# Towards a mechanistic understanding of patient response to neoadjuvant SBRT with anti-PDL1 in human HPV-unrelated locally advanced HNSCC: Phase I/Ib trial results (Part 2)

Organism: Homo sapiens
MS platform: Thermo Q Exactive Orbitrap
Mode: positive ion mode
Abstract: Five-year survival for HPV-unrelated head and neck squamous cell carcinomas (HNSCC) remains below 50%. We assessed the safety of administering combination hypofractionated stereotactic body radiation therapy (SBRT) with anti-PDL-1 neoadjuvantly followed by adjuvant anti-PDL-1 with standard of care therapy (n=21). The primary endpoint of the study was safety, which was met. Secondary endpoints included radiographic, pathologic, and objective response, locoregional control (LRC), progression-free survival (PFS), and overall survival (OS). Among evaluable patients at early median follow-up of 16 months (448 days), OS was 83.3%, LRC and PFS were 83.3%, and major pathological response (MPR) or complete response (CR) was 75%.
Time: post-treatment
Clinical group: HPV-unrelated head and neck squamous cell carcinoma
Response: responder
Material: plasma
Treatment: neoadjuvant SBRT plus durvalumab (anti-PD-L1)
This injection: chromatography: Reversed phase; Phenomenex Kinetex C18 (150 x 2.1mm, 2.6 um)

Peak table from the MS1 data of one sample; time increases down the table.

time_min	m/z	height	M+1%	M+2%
3.82	478.330	1.0e5	-	-
3.82	92.005	7.2e4	-	-
3.82	310.161	4.3e5	28	-
3.82	108.067	4.3e5	-	-
3.82	133.993	4.1e5	-	-
3.82	420.763	4.0e5	44	-
3.82	166.980	3.8e5	-	-
3.82	142.984	3.8e5	-	-
3.82	400.764	3.4e5	75	-
3.82	407.756	3.4e5	65	-
3.82	525.374	3.1e5	-	-
3.82	100.956	2.7e5	-	-
3.82	182.962	2.5e5	-	-
3.82	196.993	2.5e5	-	-
3.82	783.572	2.3e5	-	-
3.82	95.060	1.8e5	-	-
3.82	378.242	1.8e5	-	-
3.82	159.986	1.7e5	-	-
3.82	150.988	1.7e5	-	-
3.82	121.958	1.5e5	-	-
3.82	179.991	1.4e5	-	-
3.82	132.056	1.4e5	-	-
3.82	239.117	1.4e5	-	-
3.82	369.351	1.3e5	-	-
3.82	146.989	1.3e5	-	-
3.82	133.063	1.3e5	-	-
3.82	311.162	1.3e5	-	-
3.82	133.930	1.1e5	-	-
3.82	125.955	1.1e5	-	-
3.82	434.304	1.1e5	-	-
3.82	289.980	1.0e5	-	-
3.82	105.963	1.0e5	-	-
3.82	137.964	9.7e4	-	-
3.82	311.661	9.5e4	-	-
3.83	216.986	1.3e5	-	-
3.83	419.249	1.2e5	-	-
3.83	85.067	8.5e4	-	-
3.85	141.989	3.0e5	-	-
3.85	313.853	1.5e5	-	-
3.85	134.928	1.1e5	-	-
3.85	481.981	1.0e5	-	-
3.85	173.030	1.6e5	-	-
3.85	125.964	1.5e5	-	-
3.85	151.996	1.2e5	-	-
3.85	347.012	1.0e5	-	-
3.85	210.016	1.0e5	-	-
3.86	82.065	4.0e5	-	-
3.86	132.032	3.1e5	-	-
3.86	145.981	2.6e5	-	-
3.86	70.492	2.5e5	-	-
3.86	92.503	2.4e5	-	-
3.86	286.906	1.7e5	-	-
3.86	125.956	9.8e4	-	-
3.86	141.951	9.7e4	-	-
3.86	102.128	3.1e5	-	-
3.86	69.994	2.7e5	-	-
3.86	142.991	2.5e5	-	-
3.86	96.961	2.5e5	-	-
3.86	118.028	2.4e5	-	-
3.86	118.527	2.2e5	-	-
3.86	349.007	1.6e5	-	-
3.86	331.006	1.4e5	-	-
3.86	129.524	9.4e4	-	-
3.86	90.504	8.8e4	-	-
3.87	113.518	2.2e5	-	-
3.87	101.011	7.8e4	-	-
3.88	88.112	1.2e5	-	-
3.88	70.991	1.3e5	-	-
3.88	614.776	7.7e4	-	-
3.89	325.937	2.2e5	-	-
3.89	98.016	1.9e5	-	-
3.89	159.989	1.8e5	-	-
3.89	244.000	1.5e5	-	-
3.89	113.020	1.2e5	-	-
3.89	145.954	1.1e5	-	-
3.89	218.983	7.4e4	-	-
3.89	166.983	6.8e4	-	-
3.90	133.033	2.7e5	-	-
3.90	243.002	1.8e5	-	-
3.90	202.010	1.3e5	-	-
3.90	92.037	7.2e4	-	-
3.90	241.883	3.6e5	-	-
3.90	72.937	2.3e5	-	-
3.90	194.096	2.0e5	-	-
3.90	187.984	8.3e4	-	-
3.90	198.007	8.3e4	-	-
3.91	212.986	4.1e5	-	-
3.91	202.973	2.8e5	-	-
3.91	92.006	1.0e5	-	-
3.91	270.886	9.6e4	-	-
3.91	244.997	9.4e4	-	-
3.91	249.913	7.5e4	-	-
3.91	201.975	4.5e5	-	-
3.91	280.915	3.9e5	-	-
3.91	241.001	3.2e5	-	-
3.91	312.854	1.6e5	-	-
3.91	184.017	1.5e5	-	-
3.91	254.915	1.4e5	-	-
3.91	166.999	1.4e5	-	-
3.91	303.883	8.7e4	-	-
3.91	104.008	6.8e4	-	-
3.92	72.937	4.1e5	-	-
3.92	139.998	4.1e5	-	-
3.92	96.961	3.4e5	-	-
3.92	79.498	2.8e5	-	-
3.92	197.037	2.3e5	-	-
3.92	311.856	1.5e5	-	-
3.92	341.854	1.5e5	-	-
3.92	99.515	9.8e4	-	-
3.92	161.995	9.4e4	-	-
3.92	242.022	8.9e4	-	-
3.92	300.826	8.8e4	-	-
3.92	120.015	8.8e4	-	-
3.92	235.180	4.9e4	-	-
3.94	153.998	3.2e5	-	-
3.94	70.492	2.0e5	-	-
3.94	113.518	2.0e5	-	-
3.94	67.996	1.5e5	-	-
3.94	339.855	1.2e5	-	-
3.94	343.852	1.2e5	-	-
3.94	108.517	1.1e5	-	-
3.94	421.264	1.0e5	-	-
3.94	78.500	1.0e5	-	-
3.94	197.013	1.0e5	-	-
3.94	99.531	9.2e4	-	-
3.94	150.128	8.0e4	-	-
3.94	78.999	7.6e4	-	-
3.94	347.012	7.2e4	-	-
3.94	168.995	6.6e4	-	-
3.94	114.518	1.4e5	-	-
3.94	77.001	1.2e5	-	-
3.95	90.005	3.1e5	-	-
3.95	101.509	1.6e5	-	-
3.95	207.501	6.1e4	-	-
3.95	331.913	4.5e5	-	-
3.95	321.884	3.7e5	-	-
3.95	290.886	2.2e5	-	-
3.95	234.956	2.1e5	-	-
3.95	190.967	1.9e5	-	-
3.95	140.962	1.9e5	-	-
3.95	107.517	1.7e5	-	-
3.95	486.960	1.2e5	-	-
3.95	90.504	9.6e4	-	-
3.95	129.934	8.9e4	-	-
3.95	108.524	8.5e4	-	-
3.96	157.006	4.5e5	-	-
3.96	173.956	4.1e5	-	-
3.96	222.016	3.4e5	-	-
3.96	125.529	3.4e5	-	-
3.96	105.520	3.0e5	-	-
3.96	133.927	3.0e5	-	-
3.96	145.985	3.0e5	-	-
3.96	81.045	2.9e5	-	-
3.96	310.854	2.9e5	-	-
3.96	129.959	2.4e5	-	-
3.96	326.919	2.3e5	-	-
3.96	113.518	2.2e5	-	-
3.96	119.523	2.1e5	-	-
3.96	169.006	1.9e5	-	-
3.96	102.066	1.7e5	-	-
3.96	313.928	1.6e5	-	-
3.96	277.859	1.6e5	-	-
3.96	132.102	1.6e5	-	-
3.96	166.476	1.5e5	-	-
3.96	89.002	1.3e5	-	-
3.96	202.509	1.2e5	-	-
3.96	115.979	1.2e5	-	-
3.96	100.932	1.2e5	-	-
3.96	223.014	1.2e5	-	-
3.96	138.495	1.1e5	-	-
3.96	112.522	1.1e5	-	-
3.96	187.981	1.1e5	-	-
3.96	121.023	9.7e4	-	-
3.96	298.829	8.9e4	-	-
3.96	112.988	8.1e4	-	-
3.96	162.472	8.1e4	-	-
3.96	220.040	7.8e4	-	-
3.96	306.862	7.6e4	-	-
3.96	173.953	7.0e4	-	-
3.96	177.018	7.0e4	-	-
3.96	336.909	6.9e4	-	-
3.96	119.025	3.5e5	-	-
3.96	103.955	1.9e5	-	-
3.96	229.011	8.5e4	-	-
3.97	98.016	2.4e5	-	-
3.97	89.011	1.2e5	-	-
3.97	183.982	1.2e5	-	-
3.97	105.016	1.2e5	-	-
3.97	69.495	1.2e5	-	-
3.97	119.514	9.8e4	-	-
3.97	168.484	2.0e5	-	-
3.97	137.037	1.6e5	-	-
3.97	316.891	1.4e5	-	-
3.97	122.964	1.4e5	-	-
3.97	142.959	1.4e5	-	-
3.97	178.026	1.1e5	-	-
3.98	69.994	2.2e5	-	-
3.98	323.882	1.9e5	-	-
3.98	165.007	1.1e5	-	-
3.98	179.506	9.0e4	-	-
3.98	112.522	6.6e4	-	-
3.98	124.041	6.2e4	-	-
3.99	166.004	2.8e5	-	-
3.99	99.514	1.4e5	-	-
3.99	187.984	8.6e4	-	-
3.99	147.970	3.7e5	-	-
3.99	170.985	1.1e5	-	-
3.99	73.532	1.1e5	-	-
3.99	124.977	8.6e4	-	-
3.99	95.973	7.7e4	-	-
3.99	112.988	7.6e4	-	-
3.99	113.020	7.3e4	-	-
3.99	230.005	6.4e4	-	-
3.99	192.964	6.0e4	-	-
3.99	333.913	4.8e4	-	-
4.00	135.992	4.2e5	-	-
4.00	131.035	3.1e5	-	-
4.00	102.509	2.9e5	-	-
4.00	125.972	2.1e5	-	-
4.00	142.962	1.9e5	-	-
4.00	129.536	1.9e5	-	-
4.00	322.882	1.6e5	-	-
4.00	296.860	1.3e5	-	-
4.00	285.893	1.3e5	-	-
4.00	327.918	1.2e5	-	-
4.00	112.522	1.1e5	-	-
4.00	129.954	1.1e5	-	-
4.00	108.015	1.0e5	-	-
4.00	114.961	9.7e4	-	-
4.00	144.043	9.3e4	-	-
4.00	149.001	9.2e4	-	-
4.00	297.860	8.9e4	-	-
4.00	101.011	8.8e4	-	-
4.00	110.116	7.0e4	-	-
4.00	96.972	5.4e4	-	-
4.00	151.999	4.9e4	-	-
4.01	287.979	4.5e5	-	-
4.01	294.862	4.5e5	-	-
4.01	195.020	4.2e5	-	-
4.01	84.057	4.2e5	-	-
4.01	114.964	3.8e5	-	-
4.01	139.963	3.5e5	-	-
4.01	299.912	3.0e5	-	-
4.01	330.915	2.9e5	-	-
4.01	161.494	2.5e5	-	-
4.01	155.974	2.2e5	-	-
4.01	197.001	2.1e5	-	-
4.01	145.035	1.9e5	-	-
4.01	193.989	1.7e5	-	-
4.01	113.518	1.6e5	-	-
4.01	189.980	1.3e5	-	-
4.01	209.024	1.3e5	-	-
4.01	289.889	1.0e5	-	-
4.01	212.011	1.0e5	-	-
4.01	235.973	9.9e4	-	-
4.01	220.040	9.3e4	-	-
4.01	96.011	8.5e4	-	-
4.01	292.867	6.7e4	-	-
4.01	193.006	6.5e4	-	-
4.01	331.007	6.2e4	-	-
4.01	87.004	1.9e5	-	-
4.01	142.983	1.7e5	-	-
4.01	147.984	1.2e5	-	-
4.01	170.980	1.0e5	-	-
4.01	228.986	1.0e5	-	-
4.01	224.996	5.7e4	-	-
4.01	173.001	5.4e4	-	-
4.02	108.961	1.1e5	-	-
4.02	126.030	5.9e4	-	-
4.02	147.993	5.6e4	-	-
4.03	295.896	1.2e5	-	-
4.03	266.122	7.5e4	-	-
4.03	211.004	7.4e4	-	-
4.03	404.816	6.9e4	-	-
4.03	177.018	6.1e4	-	-
4.03	127.967	4.0e5	-	-
4.03	304.891	3.8e5	-	-
4.03	98.961	3.2e5	-	-
4.03	182.962	2.0e5	-	-
4.03	105.091	1.8e5	-	-
4.03	247.943	1.7e5	-	-
4.03	317.889	1.0e5	-	-
4.03	113.007	8.3e4	-	-
4.03	184.485	7.0e4	-	-
4.04	138.480	3.2e5	-	-
4.04	276.896	1.6e5	-	-
4.04	127.972	1.5e5	-	-
4.04	275.938	6.5e4	-	-
4.04	284.833	6.1e4	-	-
4.04	313.853	5.4e4	-	-
4.04	201.991	1.8e5	-	-
4.04	217.954	1.6e5	-	-
4.04	112.956	1.2e5	-	-
4.04	105.954	1.0e5	-	-
4.04	191.997	8.3e4	-	-
4.04	333.913	7.6e4	-	-
4.04	112.985	6.2e4	-	-
4.05	481.981	1.1e5	-	-
4.05	131.023	1.0e5	-	-
4.05	306.892	9.9e4	-	-
4.05	325.860	9.7e4	-	-
4.05	184.933	8.5e4	-	-
4.05	176.927	8.4e4	-	-
4.05	119.957	7.8e4	-	-
4.05	191.978	7.1e4	-	-
4.05	138.980	6.4e4	-	-
4.05	347.012	5.9e4	-	-
4.05	138.991	2.3e5	-	-
4.05	267.901	1.6e5	-	-
4.05	205.045	1.6e5	-	-
4.05	165.994	1.0e5	-	-
4.05	151.005	6.0e4	-	-
4.05	121.023	5.4e4	-	-
4.06	224.076	3.6e5	-	-
4.06	193.504	2.8e5	19	-
4.06	126.955	2.7e5	-	-
4.06	125.964	2.7e5	-	-
4.06	167.982	2.0e5	-	-
4.06	109.989	1.4e5	-	-
4.06	118.527	1.1e5	-	-
4.06	326.937	1.0e5	-	-
4.06	156.976	9.9e4	-	-
4.06	172.990	9.9e4	-	-
4.06	391.284	7.8e4	-	-
4.06	334.912	6.9e4	-	-
4.06	183.982	6.7e4	-	-
4.06	251.074	6.7e4	-	-
4.06	96.961	3.5e5	-	-
4.06	258.886	1.0e5	-	-
4.06	238.462	6.5e4	-	-
4.06	170.469	5.7e4	-	-
4.06	285.867	5.6e4	-	-
4.07	188.512	1.8e5	-	-
4.07	98.984	1.5e5	-	-
4.07	181.996	1.2e5	-	-
4.07	214.982	9.5e4	-	-
4.07	187.960	8.2e4	-	-
4.07	251.928	7.8e4	-	-
4.07	125.038	7.6e4	-	-
4.07	164.006	7.4e4	-	-
4.07	250.075	7.3e4	-	-
4.07	125.956	5.7e4	-	-
4.08	184.961	1.3e5	-	-
4.08	180.964	6.5e4	-	-
4.08	219.019	6.0e4	-	-
4.08	152.478	5.9e4	-	-
4.08	94.547	5.7e4	-	-
4.08	153.948	5.7e4	-	-
4.08	327.858	4.8e4	-	-
4.10	210.024	4.0e5	-	-
4.10	197.992	3.7e5	-	-
4.10	122.547	2.7e5	-	-
4.10	129.536	1.0e5	-	-
4.10	307.889	9.1e4	-	-
4.10	229.011	6.9e4	-	-
4.10	293.854	6.8e4	-	-
4.10	112.987	6.0e4	-	-
4.10	194.117	5.2e4	-	-
4.10	236.956	4.6e4	-	-
4.10	164.001	8.5e4	-	-
4.11	117.934	6.6e4	-	-
4.11	85.067	5.0e4	-	-
4.11	192.990	1.1e5	-	-
4.11	92.006	4.7e4	-	-
4.11	174.128	3.6e4	-	-
4.11	223.079	3.5e4	-	-
4.12	84.057	3.3e5	-	-
4.12	120.025	2.8e5	-	-
4.12	185.115	1.9e5	-	-
4.12	189.997	1.6e5	-	-
4.12	172.996	8.8e4	-	-
4.12	208.028	7.8e4	-	-
4.12	159.962	7.7e4	-	-
4.12	101.012	7.0e4	-	-
4.12	115.095	6.4e4	-	-
4.12	219.951	6.1e4	-	-
4.12	168.016	3.5e4	-	-
4.12	189.959	3.1e5	-	-
4.12	162.002	2.0e5	-	-
4.12	164.995	1.3e5	-	-
4.12	163.998	1.3e5	-	-
4.12	204.967	1.2e5	-	-
4.12	117.028	1.2e5	-	-
4.12	236.938	1.1e5	-	-
4.12	149.966	1.0e5	-	-
4.12	191.993	9.9e4	-	-
4.12	121.971	9.6e4	-	-
4.12	230.982	8.4e4	-	-
4.12	146.961	6.3e4	-	-
4.12	176.927	6.0e4	-	-
4.12	285.909	5.4e4	-	-
4.12	334.911	5.3e4	-	-
4.12	190.050	4.9e4	-	-
4.12	124.977	4.8e4	-	-
4.12	245.034	4.7e4	-	-
4.12	191.962	4.5e4	-	-
4.12	245.993	3.8e4	-	-
4.13	161.003	1.8e5	-	-
4.13	217.998	1.1e5	-	-
4.13	191.956	9.6e4	-	-
